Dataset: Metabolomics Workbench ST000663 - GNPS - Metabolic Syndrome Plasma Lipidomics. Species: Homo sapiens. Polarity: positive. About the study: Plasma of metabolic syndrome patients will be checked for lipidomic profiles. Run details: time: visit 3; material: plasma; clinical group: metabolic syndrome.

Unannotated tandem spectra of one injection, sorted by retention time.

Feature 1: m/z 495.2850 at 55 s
(59.064,17)
(348.967,4)
(374.925,5)
(375.020,4)
(435.158,4)
(437.176,11)
(437.199,13)
(453.160,6)
(478.278,3)
(495.284,100)

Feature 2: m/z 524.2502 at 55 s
(175.016,3)
(313.117,3)
(331.130,17)
(377.092,6)
(387.191,10)
(395.101,26)
(433.152,10)
(451.163,100)
(507.220,5)
(524.251,8)

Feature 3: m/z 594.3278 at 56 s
(88.113,14)
(102.126,1)
(253.087,1)
(538.258,12)
(538.297,2)
(594.334,100)

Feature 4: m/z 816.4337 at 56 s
(119.087,13)
(133.065,10)
(251.128,43)
(281.139,9)
(385.200,33)
(402.226,19)
(415.210,100)
(432.238,33)
(474.283,10)
(816.427,22)

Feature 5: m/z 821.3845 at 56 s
(407.183,70)
(407.242,2)
(421.221,3)
(437.193,100)
(453.166,4)
(479.241,3)
(821.386,36)

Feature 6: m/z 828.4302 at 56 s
(119.086,21)
(159.113,3)
(247.130,3)
(263.130,17)
(397.201,90)
(414.227,100)
(415.210,44)
(432.237,25)
(460.265,3)
(828.431,22)

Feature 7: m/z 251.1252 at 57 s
(105.072,18)
(133.065,100)
(149.025,18)
(149.042,4)
(177.055,3)
(177.070,3)
(222.791,3)
(222.898,4)
(227.175,7)
(251.127,23)

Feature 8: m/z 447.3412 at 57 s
(119.087,28)
(120.090,15)
(133.064,6)
(134.101,9)
(177.088,10)
(191.139,10)
(387.200,27)
(430.145,21)
(430.233,100)
(447.340,42)

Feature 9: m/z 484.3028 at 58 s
(88.113,85)
(100.113,6)
(385.353,11)
(389.336,11)
(403.356,35)
(413.339,30)
(431.349,54)
(449.357,34)
(467.368,29)
(484.305,100)

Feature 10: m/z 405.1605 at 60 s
(133.063,9)
(134.066,4)
(175.017,22)
(231.074,5)
(238.911,6)
(271.153,8)
(293.034,28)
(349.096,100)
(388.204,9)
(405.164,93)

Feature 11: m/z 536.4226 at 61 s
(223.169,30)
(277.216,26)
(281.051,12)
(405.299,11)
(449.151,19)
(465.370,16)
(483.380,26)
(501.394,100)
(519.197,10)
(519.401,15)

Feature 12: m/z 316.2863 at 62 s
(95.087,5)
(97.101,5)
(141.128,5)
(235.242,5)
(245.225,13)
(253.252,8)
(263.237,17)
(281.247,90)
(299.258,100)
(316.285,7)

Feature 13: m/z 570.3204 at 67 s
(124.999,6)
(184.073,100)
(185.074,11)
(186.079,6)
(294.072,10)
(424.148,36)
(449.150,14)
(510.133,11)
(553.180,6)
(553.398,7)

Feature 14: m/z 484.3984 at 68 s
(88.113,70)
(291.233,15)
(389.341,22)
(403.357,43)
(413.337,43)
(421.364,18)
(431.349,91)
(449.360,68)
(467.373,100)
(484.393,25)

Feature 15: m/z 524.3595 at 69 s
(133.087,11)
(177.112,14)
(184.074,19)
(331.128,17)
(395.107,15)
(451.156,17)
(451.170,19)
(507.223,21)
(515.844,78)
(524.362,100)

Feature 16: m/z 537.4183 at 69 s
(406.306,14)
(450.157,14)
(483.385,23)
(484.384,20)
(502.394,60)
(502.417,13)
(519.399,47)
(520.231,15)
(520.417,32)
(537.414,100)

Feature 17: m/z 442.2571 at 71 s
(85.032,4)
(119.084,11)
(123.048,5)
(133.065,8)
(135.080,17)
(263.126,77)
(273.153,4)
(291.124,11)
(397.203,100)
(442.260,28)

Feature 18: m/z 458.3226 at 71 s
(119.084,38)
(135.079,13)
(338.204,17)
(386.739,23)
(405.331,22)
(440.164,22)
(441.226,63)
(441.356,36)
(449.803,36)
(458.318,100)

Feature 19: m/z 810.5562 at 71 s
(263.127,11)
(291.230,3)
(397.200,94)
(414.226,6)
(793.528,11)
(810.555,100)

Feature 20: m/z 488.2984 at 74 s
(119.085,81)
(133.063,47)
(249.108,40)
(277.101,31)
(337.166,59)
(405.219,23)
(415.208,95)
(471.284,43)
(471.333,100)
(478.324,100)

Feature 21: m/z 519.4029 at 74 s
(184.073,68)
(185.076,28)
(256.963,22)
(323.272,47)
(339.263,21)
(416.213,25)
(456.333,29)
(484.300,20)
(501.405,20)
(519.408,100)

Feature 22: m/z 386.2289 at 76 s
(59.065,17)
(119.086,34)
(133.061,18)
(207.101,100)
(219.103,13)
(219.135,22)
(341.167,37)
(369.127,22)
(369.188,13)
(369.210,47)

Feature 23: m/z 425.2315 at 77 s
(85.029,45)
(85.038,14)
(133.065,100)
(161.128,19)

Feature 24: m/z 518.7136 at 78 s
(184.073,57)
(415.210,48)
(421.344,30)
(438.370,20)
(455.325,88)
(465.300,77)
(483.303,100)
(500.390,26)
(501.322,50)
(516.305,24)

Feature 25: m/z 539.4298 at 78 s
(104.108,67)
(240.099,16)
(319.193,42)
(337.274,30)
(455.186,61)
(473.206,18)
(499.212,20)
(502.251,12)
(502.330,100)
(509.772,39)

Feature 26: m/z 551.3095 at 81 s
(104.107,16)
(319.197,6)
(455.195,6)
(479.188,9)
(492.289,4)
(502.328,5)
(521.782,5)
(526.331,6)
(534.281,4)
(551.312,100)

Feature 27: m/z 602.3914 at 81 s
(104.108,12)
(184.073,12)
(479.184,6)
(486.290,5)
(502.332,3)
(526.329,5)
(544.337,100)
(584.321,3)
(602.387,11)

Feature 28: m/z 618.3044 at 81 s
(104.108,5)
(319.195,7)
(439.195,2)
(443.188,3)
(455.181,5)
(499.217,3)
(502.259,11)
(506.736,2)
(558.285,21)
(618.307,100)

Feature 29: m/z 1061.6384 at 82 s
(483.248,4)
(520.340,11)
(521.344,1)
(542.320,16)
(543.326,3)
(544.338,1)
(1039.646,1)
(1039.686,1)
(1058.271,1)
(1061.651,100)

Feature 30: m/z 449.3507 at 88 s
(224.057,14)
(267.168,5)
(272.208,8)
(320.049,20)
(329.181,4)
(375.109,4)
(376.109,7)
(413.358,6)
(431.361,13)
(432.175,100)

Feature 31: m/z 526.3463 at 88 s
(104.107,8)
(161.015,6)
(337.276,5)
(385.273,18)
(423.241,8)
(443.158,3)
(467.271,52)
(491.379,3)
(508.276,5)
(526.345,100)

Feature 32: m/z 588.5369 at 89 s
(382.044,13)
(439.370,17)
(528.300,22)
(543.208,100)
(543.236,15)
(553.332,18)
(553.423,15)
(553.451,19)
(571.414,17)
(571.455,16)

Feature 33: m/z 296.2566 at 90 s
(88.077,7)
(121.024,10)
(149.024,100)
(184.016,7)
(205.085,18)
(240.082,11)
(261.144,4)
(279.148,8)
(279.230,5)
(296.260,30)

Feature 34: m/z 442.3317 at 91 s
(69.037,6)
(88.115,7)
(120.089,7)
(133.066,6)
(263.129,25)
(291.159,44)
(316.185,23)
(397.199,10)
(425.231,29)
(442.328,100)

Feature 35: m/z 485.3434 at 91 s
(88.116,17)
(121.067,12)
(247.206,13)
(263.127,10)
(291.225,13)
(359.200,28)
(425.151,59)
(443.167,28)
(468.392,9)
(485.339,100)

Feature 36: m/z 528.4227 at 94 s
(88.113,58)
(216.066,6)
(279.232,8)
(356.302,7)
(386.030,4)
(387.290,55)
(469.283,7)
(469.308,6)
(510.296,21)
(528.428,100)

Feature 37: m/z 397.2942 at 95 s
(89.062,9)
(121.063,22)
(133.088,12)
(149.024,8)
(165.088,19)
(209.120,7)
(212.154,7)
(247.203,8)
(271.153,100)
(397.298,61)

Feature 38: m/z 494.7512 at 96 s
(165.030,14)
(183.041,25)
(184.073,21)
(229.000,63)
(271.050,13)
(379.105,26)
(435.165,69)
(440.359,6)
(476.381,29)
(477.217,100)

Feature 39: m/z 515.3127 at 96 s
(104.107,11)
(162.946,3)
(192.955,2)
(313.270,4)
(431.184,5)
(478.272,3)
(478.328,15)
(485.773,8)
(496.338,2)
(515.311,100)

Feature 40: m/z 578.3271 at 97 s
(104.107,21)
(164.977,3)
(266.062,6)
(313.274,4)
(459.245,4)
(478.323,7)
(501.237,3)
(518.290,11)
(518.312,19)
(578.327,100)

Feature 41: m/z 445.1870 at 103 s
(223.057,5)
(333.062,10)
(389.118,11)
(389.132,11)
(428.149,34)
(445.187,100)

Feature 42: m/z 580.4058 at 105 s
(104.107,3)
(184.073,17)
(497.094,5)
(504.342,6)
(522.353,100)
(531.270,4)
(539.138,7)
(580.404,9)

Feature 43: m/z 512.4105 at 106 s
(125.000,10)
(184.071,100)
(185.076,45)
(186.075,24)
(417.376,23)
(441.373,18)
(459.383,44)
(477.393,55)
(494.369,19)
(495.400,99)

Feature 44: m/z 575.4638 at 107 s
(119.087,10)
(120.089,10)
(422.206,10)
(424.230,8)
(519.242,9)
(521.423,6)
(540.294,13)
(557.450,36)
(558.298,70)
(575.461,100)

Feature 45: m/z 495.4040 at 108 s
(229.001,46)
(317.248,18)
(431.388,19)
(435.164,28)
(436.173,80)
(441.371,37)
(459.382,62)
(477.391,100)
(478.223,37)
(495.399,63)

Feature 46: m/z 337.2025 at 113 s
(124.992,7)
(156.974,8)
(170.992,20)
(185.012,6)
(209.017,11)
(225.041,15)
(227.173,7)
(253.071,7)
(279.086,7)
(319.195,100)

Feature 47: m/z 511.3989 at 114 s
(86.098,3)
(104.108,18)
(105.111,4)
(125.000,6)
(184.074,100)
(185.076,28)
(328.292,5)
(434.275,2)
(493.347,39)
(509.725,3)

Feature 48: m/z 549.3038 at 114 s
(59.063,100)
(104.109,8)
(119.084,7)
(184.074,26)
(185.077,5)
(229.004,15)
(235.149,6)
(435.169,26)
(490.250,19)
(532.273,5)

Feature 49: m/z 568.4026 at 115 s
(184.073,18)
(492.350,8)
(510.354,100)
(551.274,2)
(551.294,2)
(568.402,17)

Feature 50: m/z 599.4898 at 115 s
(219.176,2)
(319.194,100)
(337.205,26)
(364.186,2)
(470.226,2)
(526.294,2)
(581.477,2)
(599.483,27)

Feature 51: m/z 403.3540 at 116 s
(79.051,7)
(343.195,100)

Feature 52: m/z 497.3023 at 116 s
(59.062,21)
(104.110,21)
(184.070,58)
(185.082,31)
(235.004,17)
(314.280,14)
(377.226,23)
(441.175,100)
(479.327,25)
(497.309,20)

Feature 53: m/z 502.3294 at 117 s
(86.094,3)
(104.108,6)
(313.276,2)
(382.236,3)
(443.252,45)
(443.290,3)
(461.223,13)
(485.290,3)
(485.368,10)
(502.325,100)

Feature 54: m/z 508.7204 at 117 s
(183.040,13)
(229.002,22)
(251.200,8)
(297.198,9)
(367.284,48)
(379.109,7)
(435.170,100)
(448.277,6)
(491.225,25)
(491.381,6)

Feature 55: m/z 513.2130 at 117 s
(184.072,4)
(185.079,3)
(186.080,3)
(457.150,100)
(494.346,2)
(496.401,3)
(513.213,27)

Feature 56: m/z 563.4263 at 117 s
(283.196,3)
(339.250,35)
(396.189,12)
(532.328,2)
(546.232,5)
(546.260,3)
(563.424,100)

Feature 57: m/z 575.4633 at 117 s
(95.093,4)
(133.086,4)
(279.238,5)
(434.762,8)
(515.342,4)
(557.450,12)
(557.474,24)
(558.304,15)
(558.408,7)
(575.461,100)

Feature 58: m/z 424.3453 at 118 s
(133.098,6)
(149.026,100)
(239.154,25)
(304.211,57)
(406.322,11)
(406.331,53)
(406.341,33)
(407.292,88)
(407.340,11)

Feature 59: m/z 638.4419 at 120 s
(184.072,36)
(492.288,3)
(508.187,3)
(532.349,4)
(582.191,6)
(582.220,3)
(603.483,4)
(621.244,4)
(621.311,7)
(638.438,100)

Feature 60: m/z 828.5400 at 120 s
(104.117,3)
(263.128,4)
(397.197,6)
(510.353,3)
(531.269,26)
(532.345,7)
(548.314,10)
(769.432,5)
(825.911,3)
(828.536,100)

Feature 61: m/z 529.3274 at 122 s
(104.107,12)
(162.949,2)
(316.950,2)
(327.290,5)
(473.121,4)
(473.143,3)
(492.271,3)
(492.345,19)
(499.794,5)
(529.327,100)

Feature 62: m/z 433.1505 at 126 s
(147.117,6)
(215.143,8)
(223.052,10)
(244.998,5)
(271.207,8)
(279.115,10)
(321.029,16)
(335.179,15)
(377.092,27)
(433.155,100)

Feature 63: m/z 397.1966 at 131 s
(113.129,7)
(119.086,100)
(149.023,7)
(150.025,12)
(296.181,16)
(296.197,33)

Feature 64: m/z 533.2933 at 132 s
(119.087,100)
(120.088,47)
(121.094,11)
(133.067,23)
(235.143,25)
(237.166,12)
(263.121,20)
(473.263,13)
(474.265,13)
(491.302,9)

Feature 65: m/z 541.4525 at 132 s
(470.410,32)
(481.234,33)
(488.426,33)
(505.424,54)
(506.421,42)
(523.200,72)
(523.376,34)
(523.437,100)
(524.364,34)
(524.438,66)

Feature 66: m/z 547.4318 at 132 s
(59.063,80)
(146.983,24)
(341.305,14)
(342.310,31)
(433.330,6)
(443.321,6)
(480.262,6)
(487.278,12)
(487.310,12)
(488.283,100)

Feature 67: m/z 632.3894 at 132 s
(102.129,29)
(119.085,2)
(223.072,2)
(281.257,2)
(531.268,2)
(533.293,3)
(547.353,3)
(572.277,3)
(615.512,5)
(632.392,100)

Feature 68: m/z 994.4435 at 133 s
(321.023,4)
(377.093,17)
(433.153,37)
(489.214,100)
(506.243,35)
(546.373,5)
(865.300,22)
(921.377,5)
(977.434,14)
(994.451,45)

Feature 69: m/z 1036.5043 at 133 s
(119.087,3)
(263.127,3)
(307.118,2)
(397.200,5)
(411.182,3)
(531.273,100)
(548.299,45)
(1036.503,33)

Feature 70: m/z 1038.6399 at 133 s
(508.365,19)
(508.383,25)
(531.271,48)
(532.278,100)
(533.279,81)
(548.298,20)
(549.302,41)
(550.306,32)
(782.444,9)
(1038.648,12)

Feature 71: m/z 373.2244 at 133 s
(135.114,3)
(271.939,6)
(295.195,100)
(313.206,54)
(328.213,3)
(355.220,25)
(356.116,10)
(356.230,5)

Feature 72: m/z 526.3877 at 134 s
(86.097,3)
(125.000,4)
(184.073,100)
(185.075,45)
(186.077,29)
(327.199,3)
(508.368,10)
(509.397,2)

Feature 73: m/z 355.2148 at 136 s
(295.194,100)
(313.205,42)
(331.213,5)
(355.219,12)

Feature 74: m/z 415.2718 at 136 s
(119.085,4)
(295.194,100)
(303.087,2)
(313.206,39)
(331.215,6)
(355.213,27)
(373.226,12)

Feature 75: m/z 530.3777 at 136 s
(104.107,1)
(131.007,1)
(285.279,1)
(291.287,1)
(341.304,13)
(347.314,5)
(427.286,1)
(470.284,1)
(471.304,31)
(530.376,100)

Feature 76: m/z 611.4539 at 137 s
(279.231,10)
(295.193,100)
(313.204,48)
(355.213,9)
(404.359,9)
(551.437,75)
(558.458,20)
(569.439,15)
(576.469,29)
(594.479,22)

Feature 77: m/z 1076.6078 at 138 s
(487.271,6)
(524.373,3)
(546.350,100)
(819.526,5)
(819.563,5)
(819.591,3)
(820.561,28)
(1016.632,5)
(1040.690,4)
(1076.620,41)

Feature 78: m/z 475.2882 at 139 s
(251.047,2)
(295.195,100)
(307.110,2)
(313.204,41)
(314.216,2)
(331.212,3)
(355.216,37)
(373.225,11)
(415.232,6)
(475.294,4)

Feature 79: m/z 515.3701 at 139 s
(247.169,30)
(265.174,49)
(273.179,42)
(291.197,17)
(411.177,31)
(429.177,7)
(444.322,9)
(453.171,12)
(455.186,12)
(515.372,100)

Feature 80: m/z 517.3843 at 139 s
(133.067,5)
(147.112,8)
(237.158,49)
(239.160,8)
(279.117,10)
(349.059,7)
(355.211,6)
(405.118,13)
(461.182,31)
(517.384,100)

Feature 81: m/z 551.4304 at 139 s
(119.085,34)
(120.089,12)
(184.072,13)
(237.162,24)
(238.165,20)
(279.126,9)
(295.196,13)
(414.193,10)
(534.287,100)
(551.430,10)

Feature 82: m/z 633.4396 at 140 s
(281.241,2)
(299.140,6)
(377.194,2)
(453.185,11)
(471.180,6)
(513.198,2)
(563.896,3)
(573.266,2)
(573.416,9)
(633.444,100)

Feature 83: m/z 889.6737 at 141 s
(524.369,6)
(532.284,4)
(546.346,5)
(547.360,14)
(632.413,4)
(633.433,100)
(829.427,5)
(829.463,5)
(858.557,5)
(889.675,5)

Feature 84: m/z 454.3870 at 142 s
(85.026,10)
(113.128,7)
(141.092,6)
(149.022,19)
(365.228,10)
(383.323,10)
(391.366,7)
(401.342,13)
(419.359,28)
(454.393,100)

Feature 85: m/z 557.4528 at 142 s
(90.067,11)
(301.127,20)
(317.241,21)
(437.201,24)
(437.221,24)
(455.210,25)
(471.227,100)
(487.153,51)
(539.438,54)
(540.216,80)

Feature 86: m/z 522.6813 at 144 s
(104.109,15)
(125.000,5)
(184.072,100)
(341.301,9)
(487.373,14)
(504.319,3)
(504.347,38)
(504.372,3)
(504.412,27)
(505.442,9)

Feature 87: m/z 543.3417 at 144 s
(104.109,9)
(162.947,3)
(184.074,3)
(316.952,2)
(341.305,5)
(459.222,3)
(506.288,4)
(506.358,17)
(513.806,7)
(543.342,100)

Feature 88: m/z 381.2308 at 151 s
(321.208,100)
(339.220,32)
(340.182,2)
(381.231,11)

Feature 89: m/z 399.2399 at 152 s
(57.075,6)
(180.975,3)
(199.071,15)
(246.214,7)
(256.963,9)
(299.160,40)
(321.202,7)
(338.961,10)
(357.215,8)
(399.245,100)

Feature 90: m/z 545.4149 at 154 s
(133.063,4)
(133.105,5)
(245.142,4)
(424.195,6)
(445.392,8)
(485.212,13)
(527.435,4)
(528.336,8)
(528.357,4)
(545.412,100)

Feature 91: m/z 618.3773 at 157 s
(88.114,73)
(335.222,26)
(336.180,7)
(337.232,10)
(338.237,13)
(340.253,39)
(531.272,25)
(558.341,25)
(601.324,26)
(618.384,100)

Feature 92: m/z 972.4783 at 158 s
(525.177,3)
(581.241,17)
(637.304,100)
(654.330,27)
(972.479,16)

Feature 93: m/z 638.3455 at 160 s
(337.022,8)
(338.029,4)
(393.086,7)
(394.089,5)
(470.123,5)
(525.181,10)
(526.184,25)
(581.242,20)
(582.246,100)
(621.307,4)

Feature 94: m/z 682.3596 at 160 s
(337.031,1)
(393.078,2)
(525.182,5)
(581.245,14)
(637.303,23)
(659.284,1)
(682.361,100)

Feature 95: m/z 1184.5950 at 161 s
(119.086,3)
(397.202,5)
(411.182,3)
(531.274,100)
(548.301,14)
(637.302,5)
(654.331,2)
(1184.600,44)

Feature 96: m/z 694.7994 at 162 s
(184.073,4)
(525.171,3)
(579.533,100)
(581.241,13)
(634.439,19)
(637.301,21)
(656.287,3)
(677.514,4)
(686.282,12)
(694.801,20)

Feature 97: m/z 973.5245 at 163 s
(525.179,2)
(581.241,17)
(582.245,10)
(583.247,2)
(637.303,100)
(638.307,79)
(639.309,22)
(654.330,25)
(655.333,21)
(656.337,6)

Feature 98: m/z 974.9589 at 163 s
(581.241,17)
(637.302,100)
(638.306,36)
(639.310,30)
(640.310,13)
(644.314,12)
(654.328,19)
(659.284,60)
(662.325,12)
(974.957,47)

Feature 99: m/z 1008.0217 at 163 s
(88.112,7)
(581.240,15)
(637.303,100)
(638.306,50)
(654.326,26)
(655.332,13)
(677.499,9)
(724.407,74)
(725.411,38)
(1008.019,13)

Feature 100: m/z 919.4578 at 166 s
(337.030,11)
(393.082,19)
(525.182,48)
(531.268,45)
(581.239,74)
(582.243,15)
(637.301,100)
(638.305,37)
(654.326,9)
(797.484,7)

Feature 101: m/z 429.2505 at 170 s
(98.976,3)
(295.194,100)
(309.198,4)
(309.218,4)
(313.198,26)
(369.204,8)
(369.225,12)
(369.242,8)
(383.357,4)
(429.252,56)

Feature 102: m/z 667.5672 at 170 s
(184.071,3)
(337.293,100)
(570.455,4)
(607.434,2)
(650.373,2)
(650.425,3)
(667.566,28)

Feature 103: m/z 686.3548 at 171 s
(227.036,3)
(313.119,6)
(342.005,4)
(371.090,4)
(431.082,2)
(431.107,4)
(613.274,16)
(624.205,4)
(669.333,100)
(686.351,13)

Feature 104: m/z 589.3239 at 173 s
(59.062,28)
(380.923,2)
(448.894,2)
(589.327,100)

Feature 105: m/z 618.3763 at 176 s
(88.079,3)
(88.114,53)
(337.239,5)
(338.236,3)
(531.271,11)
(558.260,2)
(582.407,2)
(600.442,3)
(601.329,5)
(618.375,100)

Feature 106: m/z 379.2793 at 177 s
(149.023,14)
(172.943,14)
(214.953,35)
(256.970,3)
(258.944,7)
(258.970,4)
(275.015,3)
(276.975,5)
(361.312,5)
(379.279,100)

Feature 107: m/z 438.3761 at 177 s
(89.058,10)
(89.063,10)
(149.030,9)
(151.097,5)
(239.146,100)
(256.956,12)
(256.969,18)
(257.961,35)
(317.979,26)
(421.280,8)

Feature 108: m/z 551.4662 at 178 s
(119.088,13)
(184.075,8)
(309.136,9)
(417.374,7)
(431.158,13)
(491.339,12)
(533.448,22)
(533.466,23)
(534.280,100)
(551.474,35)

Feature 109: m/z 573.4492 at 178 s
(59.063,2)
(184.075,1)
(279.223,2)
(425.163,2)
(471.184,2)
(473.335,3)
(499.365,1)
(555.426,3)
(573.446,100)

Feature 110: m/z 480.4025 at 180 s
(223.063,31)
(281.049,61)
(297.079,26)
(355.069,30)
(371.098,28)
(427.357,43)
(445.364,38)
(462.384,24)
(463.129,31)
(480.404,100)

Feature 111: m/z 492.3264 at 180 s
(100.114,8)
(102.128,7)
(251.046,35)
(307.109,43)
(320.330,17)
(325.213,6)
(338.341,9)
(363.172,87)
(419.235,68)
(475.294,100)

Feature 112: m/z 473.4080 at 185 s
(59.062,8)
(88.113,4)
(162.092,3)
(189.102,18)
(190.108,5)
(261.038,6)
(333.171,6)
(455.392,58)
(455.418,8)
(473.407,100)

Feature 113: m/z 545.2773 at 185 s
(131.030,2)
(183.041,30)
(229.005,52)
(435.167,100)

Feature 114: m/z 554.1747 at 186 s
(207.031,18)
(223.063,29)
(266.998,24)
(281.054,34)
(285.016,10)
(341.021,10)
(355.068,84)
(371.102,100)
(537.154,16)
(554.173,10)

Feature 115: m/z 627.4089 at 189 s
(167.070,2)
(203.145,2)
(219.174,100)
(253.218,2)
(433.394,2)
(434.368,3)
(610.234,5)
(610.348,2)
(610.402,11)
(627.411,41)

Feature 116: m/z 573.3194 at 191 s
(119.085,25)
(119.094,4)
(133.102,12)
(161.131,58)
(411.176,3)
(472.133,10)
(573.315,100)

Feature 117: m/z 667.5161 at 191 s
(309.208,22)
(323.225,36)
(327.221,8)
(341.235,14)
(359.249,2)
(383.251,8)
(401.256,2)
(607.495,21)
(625.504,2)
(667.512,100)

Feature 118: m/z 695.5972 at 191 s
(351.307,100)
(635.451,10)
(695.597,23)
